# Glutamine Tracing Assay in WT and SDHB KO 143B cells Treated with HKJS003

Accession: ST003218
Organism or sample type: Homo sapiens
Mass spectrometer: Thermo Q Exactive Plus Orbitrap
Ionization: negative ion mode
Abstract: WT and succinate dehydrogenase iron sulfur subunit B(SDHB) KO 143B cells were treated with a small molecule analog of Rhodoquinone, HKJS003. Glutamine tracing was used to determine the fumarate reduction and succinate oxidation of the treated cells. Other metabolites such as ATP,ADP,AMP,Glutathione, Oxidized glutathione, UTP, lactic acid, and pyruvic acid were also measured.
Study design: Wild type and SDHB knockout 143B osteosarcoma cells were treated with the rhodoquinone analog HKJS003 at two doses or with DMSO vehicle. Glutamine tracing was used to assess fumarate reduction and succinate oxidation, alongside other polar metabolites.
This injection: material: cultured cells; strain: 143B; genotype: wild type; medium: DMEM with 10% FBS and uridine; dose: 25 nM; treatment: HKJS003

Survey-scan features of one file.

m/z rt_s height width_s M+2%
134.048 11 8.1e4 7 -
117.019 14 1.0e5 9 -
158.054 14 5.5e4 12 -
76.003 15 3.0e5 6 -
76.987 15 1.2e5 7 -
100.998 15 1.1e5 6 -
72.992 15 6.7e4 15 -
132.029 15 5.7e4 6 -
325.167 16 5.5e4 13 -
97.003 17 6.2e4 10 -
219.175 17 5.5e4 41 -
193.073 20 6.3e4 15 -
117.019 21 1.1e5 13 -
143.035 21 7.5e4 16 -
325.168 23 5.8e4 12 -
230.068 25 5.8e4 14 -
84.019 30 7.7e4 6 -
182.046 30 7.0e4 7 -
117.020 31 1.7e5 9 -
76.987 31 1.2e5 10 -
226.073 31 1.1e5 3 -
100.998 31 1.0e5 9 -
255.101 31 1.0e5 3 -
170.046 31 9.7e4 7 -
115.029 31 9.4e4 35 -
122.071 31 9.1e4 41 -
94.040 31 8.8e4 10 -
251.105 31 8.1e4 6 -
201.089 31 7.9e4 7 -
131.043 31 7.5e4 7 -
149.082 31 7.3e4 34 -
244.084 31 6.8e4 4 -
227.105 31 6.7e4 4 -
109.003 31 6.6e4 7 -
132.029 31 6.5e4 7 -
172.051 31 5.7e4 7 -
149.054 36 8.3e4 28 -
106.036 36 8.2e4 18 -
155.036 37 1.2e5 22 -
169.051 37 1.1e5 35 -
241.084 37 9.2e4 10 -
158.054 37 8.0e4 22 -
255.100 37 7.6e4 6 -
117.045 37 7.2e4 25 -
218.104 37 6.9e4 12 -
131.043 37 6.8e4 10 -
227.105 37 6.4e4 9 -
147.055 37 5.9e4 41 -
222.078 37 5.5e4 4 -
76.003 39 3.4e5 7 -
160.062 39 1.3e5 22 -
115.014 39 1.2e5 22 -
193.073 39 9.2e4 31 -
79.029 39 8.6e4 20 -
97.003 39 8.1e4 18 -
176.057 39 7.8e4 7 -
106.043 39 7.0e4 18 -
93.045 39 6.6e4 19 -
189.041 39 6.5e4 22 -
168.041 39 6.4e4 15 -
139.062 39 6.2e4 6 -
136.014 40 6.3e4 13 -
225.089 43 2.2e5 4 -
117.019 43 1.5e5 6 -
239.105 43 9.9e4 4 -
252.100 43 7.2e4 3 -
232.084 43 7.2e4 10 -
201.089 43 6.8e4 12 -
118.004 43 6.4e4 13 -
183.138 47 6.3e4 19 -
170.996 47 5.6e4 67 -
106.043 49 6.8e4 9 -
151.039 50 6.4e4 86 -
158.046 52 2.1e5 35 -
188.094 52 1.1e5 32 -
106.036 52 9.3e4 9 -
205.073 52 9.1e4 39 -
143.035 52 8.1e4 9 -
185.046 52 7.9e4 23 -
180.077 52 7.8e4 13 -
172.070 52 7.6e4 34 -
197.083 52 6.9e4 41 -
149.035 52 6.8e4 39 -
212.057 52 6.1e4 15 -
190.062 52 5.7e4 29 -
76.003 53 3.5e5 13 -
94.003 53 3.0e5 12 -
161.046 53 2.6e5 34 -
117.020 53 1.9e5 10 -
100.998 53 1.8e5 6 -
132.019 53 1.7e5 12 -
104.024 53 1.3e5 12 -
97.003 53 1.1e5 12 -
179.057 53 1.1e5 13 -
72.992 53 9.0e4 16 -
106.048 53 8.5e4 15 -
123.030 53 8.4e4 10 -
132.039 53 8.3e4 23 -
132.029 53 8.2e4 7 -
108.032 53 7.4e4 16 -
135.038 53 7.4e4 17 -
176.057 53 7.4e4 19 -
94.040 53 7.4e4 12 -
187.081 53 6.1e4 12 -
169.123 56 6.1e4 67 -
211.134 60 6.1e4 95 -
134.048 62 5.6e4 9 -
105.988 68 1.1e5 92 -
255.101 70 6.7e4 6 -
107.037 71 1.4e5 15 -
117.019 71 1.3e5 6 -
169.051 71 8.4e4 25 -
143.035 71 8.2e4 9 -
132.039 71 7.2e4 7 -
218.068 71 6.9e4 13 -
182.046 71 5.9e4 9 -
137.046 71 5.8e4 7 -
215.093 71 5.6e4 9 -
108.032 71 5.6e4 9 -
159.102 75 6.0e4 79 -
94.040 84 5.7e4 10 -
107.037 87 1.4e5 10 -
228.932 87 5.5e4 41 -
217.073 88 6.2e4 13 -
119.043 88 5.5e4 29 -
180.033 93 5.6e4 74 -
137.966 94 6.4e4 92 -
94.003 95 3.3e5 6 -
115.014 95 1.7e5 6 -
104.024 95 1.6e5 6 -
117.019 95 1.4e5 7 -
76.987 95 1.2e5 6 -
177.041 95 1.1e5 42 -
147.030 95 1.0e5 39 -
180.077 95 9.5e4 15 -
187.073 95 8.3e4 16 -
106.044 95 8.2e4 12 -
106.048 95 8.1e4 6 -
232.084 95 7.6e4 4 -
112.003 95 7.5e4 4 -
108.032 95 7.5e4 26 -
73.016 95 7.5e4 7 -
84.019 95 7.3e4 9 -
94.040 95 7.1e4 12 -
79.029 95 7.1e4 32 -
215.093 95 6.7e4 18 -
118.004 95 6.3e4 9 -
190.062 95 6.2e4 35 -
92.032 95 6.0e4 26 -
137.046 95 6.0e4 19 -
160.070 95 5.9e4 19 -
139.014 95 5.8e4 34 -
71.013 95 5.8e4 92 -
76.003 97 3.2e5 7 -
100.998 97 1.4e5 7 -
124.014 98 5.5e4 9 -
182.047 100 8.9e4 28 -
205.073 100 8.7e4 54 -
117.045 100 6.5e4 26 -
197.083 100 6.0e4 10 -
218.068 100 5.7e4 18 -
124.039 103 6.1e4 18 -
158.035 104 9.1e4 51 -
158.054 104 5.6e4 9 -
203.057 106 7.8e4 51 -
103.034 107 6.0e4 80 -
106.043 109 5.6e4 6 -
110.975 112 6.1e4 79 -
103.998 112 5.9e4 28 -
773.535 113 3.8e5 9 24
819.520 113 2.9e5 9 27
745.504 113 1.8e5 7 -
793.504 113 8.8e4 7 -
771.520 113 8.0e4 6 -
193.073 113 7.8e4 47 -
96.044 113 6.9e4 42 -
170.996 113 6.6e4 16 -
121.059 113 5.9e4 48 -
865.505 113 5.5e4 6 -
465.305 113 1.6e5 7 -
747.520 114 3.0e5 10 -
155.035 114 1.2e5 9 -
117.020 114 1.1e5 10 -
211.073 114 1.0e5 26 -
834.529 114 9.1e4 9 -
143.035 114 7.9e4 31 -
199.073 114 7.8e4 51 -
148.062 114 7.8e4 15 -
111.044 114 7.3e4 20 -
115.029 114 6.9e4 26 -
719.488 114 6.8e4 7 -
201.089 114 6.2e4 26 -
218.104 114 6.1e4 23 -
149.082 114 5.8e4 25 -
137.071 114 5.5e4 16 -
325.168 115 7.2e4 6 -
883.536 116 3.0e5 9 -
861.552 116 2.6e5 9 -
788.549 116 2.2e5 9 -
786.532 116 1.9e5 9 -
